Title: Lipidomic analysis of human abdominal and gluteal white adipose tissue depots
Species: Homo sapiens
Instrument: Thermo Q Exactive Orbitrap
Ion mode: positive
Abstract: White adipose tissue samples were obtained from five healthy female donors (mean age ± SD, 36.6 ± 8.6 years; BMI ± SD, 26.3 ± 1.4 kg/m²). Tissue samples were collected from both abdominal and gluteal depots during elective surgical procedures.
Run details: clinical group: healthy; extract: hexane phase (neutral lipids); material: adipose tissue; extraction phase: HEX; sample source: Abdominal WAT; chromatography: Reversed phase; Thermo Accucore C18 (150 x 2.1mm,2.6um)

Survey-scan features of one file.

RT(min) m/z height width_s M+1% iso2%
18.40 549.4893 3.9e6 16 40 -
18.40 836.7329 3.6e6 18 47 -
18.44 818.7241 1.0e9 21 57 17
18.44 766.6932 7.3e8 18 53 14
18.44 823.6785 4.0e7 24 53 16
18.44 771.6481 3.0e7 16 53 15
18.44 839.6534 6.0e6 26 64 26
18.44 521.4572 5.3e6 18 36 -
18.44 787.6234 3.8e6 16 55 25
18.44 891.6673 2.6e6 18 - -
18.44 601.5217 1.6e6 13 51 -
18.49 493.4257 4.0e6 21 50 -
18.49 818.7877 3.8e6 21 68 -
18.49 906.8099 2.6e6 13 53 16
18.49 577.5191 2.3e6 16 32 -
18.49 818.8276 2.2e6 21 58 -
18.49 766.7871 2.0e6 18 47 -
18.53 547.4727 2.7e6 26 48 -
18.58 792.7087 6.9e8 31 55 16
18.58 495.4417 6.8e6 13 33 -
18.58 467.4103 4.1e6 23 34 -
18.58 844.6725 3.1e6 31 51 -
18.58 519.4414 2.9e6 23 34 -
18.58 575.5050 1.8e6 13 38 -
18.58 793.7730 1.6e6 26 - -
18.62 740.6773 3.1e8 16 49 13
18.62 745.6324 1.2e7 16 52 12
18.62 523.4727 3.0e6 13 43 -
18.62 845.6582 2.2e6 31 - -
18.75 844.7395 5.6e8 34 59 18
18.75 849.6947 2.6e7 36 56 -
18.75 917.7016 5.1e6 18 66 -
18.75 865.6678 4.7e6 37 55 21
18.75 896.8624 4.5e6 21 - -
18.75 896.8442 3.2e6 18 - -
18.79 896.7704 6.4e8 21 63 21
18.79 901.7252 2.8e7 18 64 21
18.84 946.7862 1.9e7 16 69 -
18.88 756.6998 5.6e6 13 - -
18.88 888.7664 2.7e6 16 63 -
18.92 870.7554 7.6e8 16 61 20
18.92 875.7099 3.7e7 21 58 -
18.92 891.6852 7.2e6 21 51 -
18.92 752.6739 2.3e6 16 54 -
18.92 944.7018 1.5e6 21 - -
18.97 920.7706 6.2e7 13 65 -
18.97 868.7398 2.9e7 13 58 -
18.97 925.7248 3.4e6 16 66 -
18.97 873.6934 2.0e6 10 50 -
18.97 972.7991 1.6e6 24 67 -
19.05 832.7400 1.5e8 18 57 17
19.05 780.7088 1.3e8 16 51 15
19.05 837.6947 1.1e7 18 52 16
19.05 785.6634 9.5e6 18 49 17
19.10 912.7613 1.6e6 13 79 -
19.14 806.7245 1.6e8 29 56 17
19.14 884.7705 6.1e7 21 61 19
19.14 811.6799 1.3e7 16 51 16
19.14 863.7106 1.0e7 16 63 18
19.14 889.7266 4.2e6 16 61 20
19.14 804.7799 2.2e6 13 46 -
19.14 879.6850 1.9e6 16 57 23
19.14 827.6551 1.8e6 21 49 22
19.18 858.7553 1.4e8 21 59 19
19.18 754.6930 7.1e7 13 49 14
19.18 948.8016 4.0e7 13 70 28
19.18 759.6487 5.2e6 13 51 16
19.18 953.7558 2.8e6 13 72 30
19.18 921.8306 2.4e6 18 68 -
19.23 927.7414 1.1e7 16 66 23
19.23 887.7517 2.4e6 10 - -
19.23 943.7075 2.4e6 34 - -
19.23 934.7864 2.3e6 16 64 -
19.27 922.7862 1.7e8 16 66 24
19.27 910.7862 6.4e6 21 59 -
19.31 851.7102 3.4e7 29 62 20
19.31 867.6828 4.7e6 29 63 22
19.31 908.7710 3.3e6 47 70 -
19.31 919.6978 2.6e6 16 52 -
19.40 825.6948 3.6e7 16 53 18
19.40 820.6759 7.0e6 16 61 -
19.40 841.6677 4.2e6 16 45 -
19.40 603.5353 2.8e6 13 - -
19.40 894.6933 1.8e6 13 - -
19.40 820.6135 1.6e6 13 - -
19.44 820.7402 1.3e9 34 56 17
19.44 521.4574 7.4e6 23 40 -
19.53 547.4732 4.7e6 36 - -
19.57 846.7555 1.6e9 16 59 18
19.57 898.7860 1.2e9 16 63 21
19.57 794.7245 8.3e8 13 54 16
19.57 903.7416 1.9e7 39 71 23
19.57 799.6788 1.5e7 18 52 15
19.57 549.4886 7.0e6 18 45 -
19.57 601.5190 3.9e6 16 52 -
19.57 577.5207 3.5e6 16 47 -
19.57 573.4887 2.6e6 24 39 -
19.57 829.7283 2.5e6 18 - -
19.57 881.7616 2.3e6 10 - -
19.62 898.8781 7.3e6 18 65 -
19.62 898.7125 5.8e6 13 63 -
19.62 794.6632 3.8e6 13 - -
19.62 919.7155 1.8e6 47 55 -
19.71 872.6828 1.3e7 24 61 -
19.71 872.7014 1.1e7 24 - -
19.71 575.5036 5.2e6 21 36 -
19.71 599.5050 2.8e6 24 41 -
19.71 872.6322 2.3e6 29 - -
19.71 548.4759 2.0e6 31 - -
19.75 523.4732 7.4e6 18 41 -
19.75 855.7429 3.0e6 21 80 -
19.79 768.7088 2.9e8 16 51 15
19.79 872.8596 1.2e7 24 62 19
19.79 872.8418 9.8e6 24 61 -
19.79 773.6657 7.3e6 13 49 18
19.79 495.4411 4.3e6 29 37 -
19.84 872.7711 1.8e9 24 60 19
19.84 873.7032 6.5e6 24 - -
19.88 877.7256 4.1e7 26 60 20
19.88 893.7013 5.0e6 23 72 -
19.88 806.7222 3.3e6 21 55 -
19.88 872.9104 2.5e6 23 - -
19.92 922.7859 1.0e8 13 64 -
19.92 927.7402 2.9e6 10 89 -
19.92 945.7093 2.3e6 23 - -
19.97 898.7119 1.8e6 13 - -
20.01 834.7560 4.3e8 29 57 18
20.01 886.7860 2.1e8 26 63 22
20.01 839.7106 1.4e7 29 59 21
20.01 891.7408 6.7e6 26 67 20
20.01 780.7075 3.7e6 16 62 -
20.01 833.7422 2.9e6 13 - -
20.01 855.6872 1.8e6 23 - -
20.10 896.7707 3.3e7 13 64 -
20.14 860.7715 6.1e8 16 60 19
20.14 808.7404 3.8e8 13 56 16
20.14 950.8173 5.7e7 21 70 26
20.14 865.7261 2.2e7 16 53 19
20.14 976.8316 3.5e6 23 77 -
20.14 936.8037 3.0e6 31 60 -
20.14 563.5042 2.0e6 16 42 -
20.14 933.7144 1.8e6 16 53 -
20.18 912.8020 2.5e7 21 61 23
20.18 813.6951 1.6e7 13 62 16
20.18 881.6994 3.0e6 16 54 32
20.18 955.7721 2.0e6 18 67 23
20.23 924.8019 4.4e8 16 66 23
20.23 929.7566 1.5e7 16 65 21
20.23 391.2848 2.5e6 34 30 -
20.23 945.7333 2.2e6 10 87 -
20.27 787.6804 3.7e6 13 46 -
20.27 938.8154 3.6e6 24 60 28
20.27 924.8984 2.9e6 13 - -
20.31 782.7245 9.0e7 10 50 15
20.31 895.7161 4.4e6 13 62 -
20.31 947.7304 2.8e6 13 - -
20.36 879.7414 3.9e7 13 60 19
20.36 875.8796 7.4e6 10 - -
20.44 905.7563 2.1e7 16 64 20
20.44 900.7294 1.3e7 16 - -
20.44 603.5357 5.7e6 18 54 -
20.44 900.6577 2.7e6 10 - -
20.44 921.7269 2.3e6 16 67 -
20.49 900.8021 2.0e9 16 64 21
20.49 853.7272 1.9e7 16 54 15
20.49 883.7726 2.0e6 13 86 -
20.49 831.7409 1.7e6 18 - -
20.53 848.7719 1.6e9 16 58 18
20.53 549.4888 9.3e6 26 41 -
20.62 874.7186 2.4e7 16 68 -
20.62 874.6986 1.9e7 21 67 21
20.62 874.6728 7.2e6 16 - -
20.62 601.5202 6.4e6 26 43 -
20.66 874.7872 2.7e9 21 62 19
20.66 577.5203 8.1e6 21 45 9
20.71 874.8765 1.6e7 21 66 21
20.71 874.8578 1.1e7 21 46 12
20.71 822.8211 4.1e6 21 63 -
20.71 874.6481 3.6e6 18 59 -
20.71 822.6519 2.1e6 18 68 -
20.71 875.6246 1.9e6 16 - -
20.75 822.7562 1.1e9 18 56 17
20.75 879.7411 2.4e7 34 54 -
20.75 827.7106 1.2e7 26 70 19
20.75 857.7617 3.3e6 21 - -
20.75 874.9521 2.0e6 18 - -
20.84 575.5044 8.8e6 45 42 -
20.84 849.7067 3.1e6 13 - -
20.84 900.7276 2.1e6 18 - -
20.84 849.8840 1.8e6 13 - -
20.88 853.7266 1.9e7 21 59 20
20.88 848.6868 9.0e6 13 61 17
20.88 849.8426 3.9e6 16 - -
20.88 856.7754 2.9e6 21 - -
20.88 848.6628 2.8e6 16 54 -
20.88 869.7010 2.3e6 24 59 -
20.93 796.7403 6.0e8 13 53 16
20.93 953.8365 1.7e7 37 39 -
20.93 523.4731 1.1e7 24 34 9
20.93 551.5046 6.5e6 18 37 -
20.97 801.6951 1.1e7 16 54 15
20.97 886.7859 7.6e6 21 51 -
20.97 905.7571 7.2e6 29 - -
20.97 912.8005 3.4e6 26 - -
20.97 796.6786 2.9e6 13 - -
21.01 950.8173 9.5e6 13 64 -
21.01 834.7546 8.6e6 18 58 -
21.06 926.8175 1.7e8 16 63 -
21.06 914.8171 4.8e7 24 67 23
21.06 862.7179 4.8e6 10 - -
21.06 931.7733 3.8e6 18 77 -
21.10 862.7871 9.5e8 16 59 19
21.10 867.7418 2.4e7 16 59 21
21.10 978.8481 3.3e6 26 63 28
21.10 883.7161 2.8e6 13 57 25
21.10 935.7283 2.0e6 10 44 -
21.10 589.5200 1.8e6 18 35 -
21.14 810.7560 1.2e8 16 54 16
21.14 860.7710 1.8e7 16 56 -
21.14 780.7451 5.0e6 18 47 14
21.14 832.7768 4.8e6 24 52 -
21.14 815.7119 3.5e6 16 51 18
21.14 862.8562 3.2e6 16 - -
21.19 888.8020 3.7e8 29 64 21
21.19 893.7571 1.1e7 16 65 21
21.19 924.8016 1.1e7 13 64 -
21.19 808.7391 7.0e6 13 72 -
21.19 563.5044 4.4e6 21 39 -
21.19 391.2847 1.8e6 24 30 -
21.23 836.7717 7.2e8 13 58 18
21.23 952.8329 2.5e7 37 - -
21.23 841.7267 2.4e7 10 54 18
21.23 940.8333 6.5e6 16 66 23
21.23 806.7610 5.2e6 21 66 -
21.23 537.4889 4.4e6 16 32 -
21.23 858.7925 3.2e6 16 62 -
21.23 857.7014 2.6e6 10 42 -
21.23 888.7293 1.8e6 21 - -
21.32 975.7568 2.5e6 10 79 -
21.36 907.7718 4.5e7 16 58 20
21.36 902.9119 1.7e7 16 68 -
21.36 902.8930 8.8e6 18 46 -
21.36 923.7482 3.5e6 16 73 48
21.36 903.6753 2.3e6 13 - -
21.41 902.8187 3.0e9 16 63 21
21.41 603.5356 1.8e7 24 42 8
21.41 933.7921 1.6e6 13 - -
21.45 928.8318 1.5e8 13 63 24
21.45 885.7963 3.4e6 13 - -
21.54 897.7292 2.3e6 19 57 -
21.58 876.7138 1.8e7 19 71 20
21.58 876.8737 1.3e7 16 70 19
21.58 876.9184 7.1e6 16 53 21
21.58 876.6634 2.8e6 19 87 -
21.58 859.7751 2.4e6 24 - -
21.63 876.8035 2.9e9 19 61 20
21.63 882.7598 1.5e7 21 32 8
21.63 877.6395 2.0e6 24 - -
21.76 858.7919 3.3e6 34 69 -
21.76 910.8218 2.6e6 34 59 -
21.76 605.5514 2.1e6 13 - -
21.80 850.7876 1.9e9 18 59 18
21.80 577.5200 2.3e7 29 42 10
21.80 851.9000 2.5e6 16 - -
21.80 851.6806 2.3e6 18 - -
21.80 833.7613 2.2e6 11 55 48
21.85 850.7020 1.2e7 16 60 17
21.85 871.7162 2.1e6 24 62 27
21.85 549.4884 1.8e6 21 44 -
21.89 855.7420 2.4e7 26 64 18
21.89 888.8008 8.5e6 31 72 -
21.89 806.7608 1.9e6 21 63 -
21.98 881.7568 2.3e7 18 - -
21.98 884.8057 6.6e6 16 66 -
21.98 832.7765 6.3e6 13 63 -
21.98 575.5042 2.6e6 16 - -
21.98 579.5358 2.3e6 16 43 -
22.02 824.8355 3.3e6 18 64 -
22.06 824.7719 8.3e8 16 57 17
22.06 829.7267 2.0e7 18 56 18
22.06 551.5044 1.6e7 26 38 8
22.06 914.8172 3.4e6 18 62 -
22.06 523.4733 2.8e6 18 40 -
22.06 836.8029 1.7e6 16 - -
22.11 862.7862 4.7e7 16 61 -
22.11 954.8487 2.1e7 16 65 -
22.15 890.8177 6.2e8 16 62 20
22.15 796.7402 1.6e6 44 - -
22.19 895.7726 1.8e7 16 66 22
22.19 860.8079 1.6e7 18 65 -
22.19 942.8478 4.1e6 39 71 -
22.19 591.5359 2.7e6 24 47 11
22.19 890.7464 2.6e6 13 - -
22.19 846.7925 1.8e6 13 61 -
22.19 911.7479 1.6e6 16 70 23
22.19 963.7595 1.6e6 16 55 -
22.24 838.7871 1.3e8 16 58 17
22.24 916.8330 7.4e7 31 64 23
22.24 808.7767 2.2e7 16 57 17
22.24 843.7428 5.2e6 16 67 19
22.24 921.7883 2.7e6 18 70 21
22.24 565.5200 2.1e6 21 44 -
22.24 563.5404 1.9e6 18 47 -
22.28 836.7699 2.2e7 13 56 -
22.28 849.7750 2.5e6 44 - -
22.28 980.8632 2.4e6 21 66 -
22.28 952.8328 1.8e6 13 55 -
22.28 361.2225 1.8e6 233 - -
22.33 864.8028 5.3e8 16 60 19
22.33 869.7575 2.1e7 16 57 19
22.33 834.7921 1.6e7 29 56 -
22.33 865.7192 2.2e6 13 - -
22.33 885.7297 2.0e6 16 48 23
22.37 930.8491 8.5e8 16 66 23
22.37 935.8033 2.9e7 16 65 21
22.37 951.7772 2.7e6 16 65 31
22.37 1003.7937 2.6e6 13 65 28
22.41 956.8638 5.2e7 16 66 27
22.41 961.8219 2.0e6 16 71 -
22.46 782.7602 8.1e6 10 56 14
22.46 982.8781 4.1e6 16 74 -
22.46 631.5670 2.6e6 18 45 -
22.50 886.8244 4.8e6 26 58 -
22.50 912.8366 3.6e6 13 69 -
22.50 848.8075 2.2e6 16 59 -
22.54 977.7783 4.3e6 18 59 29
22.59 909.7876 5.0e7 21 63 20
22.59 925.7611 4.5e6 21 61 29
22.63 904.8347 2.4e9 18 62 21
22.63 603.5358 7.0e6 18 45 -
22.63 887.8079 2.9e6 10 - -
22.67 904.9277 1.8e7 18 55 18
22.67 904.9093 1.3e7 18 61 -
22.67 605.5515 1.2e7 29 43 10
22.67 904.9545 6.0e6 21 51 -
22.67 904.9810 3.2e6 18 - -
22.72 860.8092 1.1e7 16 58 14
22.76 938.8533 2.7e6 13 58 -
22.85 878.7294 1.4e7 16 58 20
22.85 878.7497 1.1e7 13 - -
22.85 878.9341 4.7e6 18 - -
22.85 878.7038 4.3e6 16 - -
22.85 878.6791 2.7e6 16 61 -
22.89 878.8190 2.0e9 16 60 19
22.89 883.7727 4.7e7 21 61 20
22.89 577.5199 1.1e7 16 42 -
22.94 834.7917 1.0e7 16 57 -
22.94 878.8901 7.2e6 16 - -
22.94 899.7452 3.3e6 24 61 32
22.98 951.7580 3.3e6 24 65 19
23.02 916.8313 5.8e6 16 75 -
23.02 912.8366 4.5e6 13 59 -
23.07 862.8236 3.6e7 21 60 19
23.07 867.7800 2.1e6 34 58 25
23.11 852.8894 3.8e6 16 64 -
23.11 853.8747 1.6e6 16 - -
23.16 852.8032 7.0e8 16 59 18
23.16 918.8486 1.3e8 18 64 22
23.16 857.7578 3.2e7 18 61 19
23.16 890.8158 2.4e7 16 60 -
23.16 579.5358 8.2e6 32 39 -
23.16 551.5044 5.7e6 16 40 8
23.16 925.7431 3.0e6 11 66 22
23.16 873.7313 2.6e6 18 52 27
23.20 888.8382 1.7e7 16 61 -
23.20 923.8042 5.5e6 26 65 23
23.20 808.7765 4.0e6 13 56 -
23.24 944.8639 1.2e7 32 65 -
23.29 958.8804 1.4e8 13 68 24
23.29 866.8180 9.6e7 16 60 19
23.29 836.8085 7.6e7 13 59 18
23.29 963.8352 9.0e6 18 65 20
23.29 841.7635 7.4e6 16 51 17
23.29 871.7736 5.8e6 16 72 24
23.29 563.5407 4.2e6 24 35 -
23.29 537.5249 3.2e6 26 - -
23.29 819.7813 2.7e6 16 55 15
23.33 984.8958 2.4e7 16 68 27
23.33 874.7874 4.3e6 325 - -
23.33 989.8514 1.6e6 16 72 25
23.33 970.8818 1.6e6 45 - -
23.37 892.8339 2.6e8 16 62 20
23.37 864.8010 2.2e7 13 62 -
23.37 897.7887 2.1e7 16 62 20
23.37 913.7632 2.0e6 13 66 24
23.42 869.7565 1.7e6 13 69 -
23.46 850.8241 3.5e6 16 66 -
23.46 940.8689 2.1e6 13 71 23
23.46 848.8090 1.8e6 13 54 -
23.55 810.7920 2.2e7 16 59 17
23.55 932.7885 5.0e6 16 64 -
23.55 815.7480 2.8e6 16 64 16
23.55 876.8398 2.5e6 18 61 -
23.59 932.8658 6.3e8 21 65 23
23.59 937.8193 4.5e7 21 66 24
23.59 953.7939 4.6e6 21 67 27
23.59 1005.8086 2.9e6 18 74 27
23.64 932.9640 4.0e6 26 59 21
23.64 932.9437 2.1e6 18 75 -
23.64 633.5827 1.6e6 24 49 12
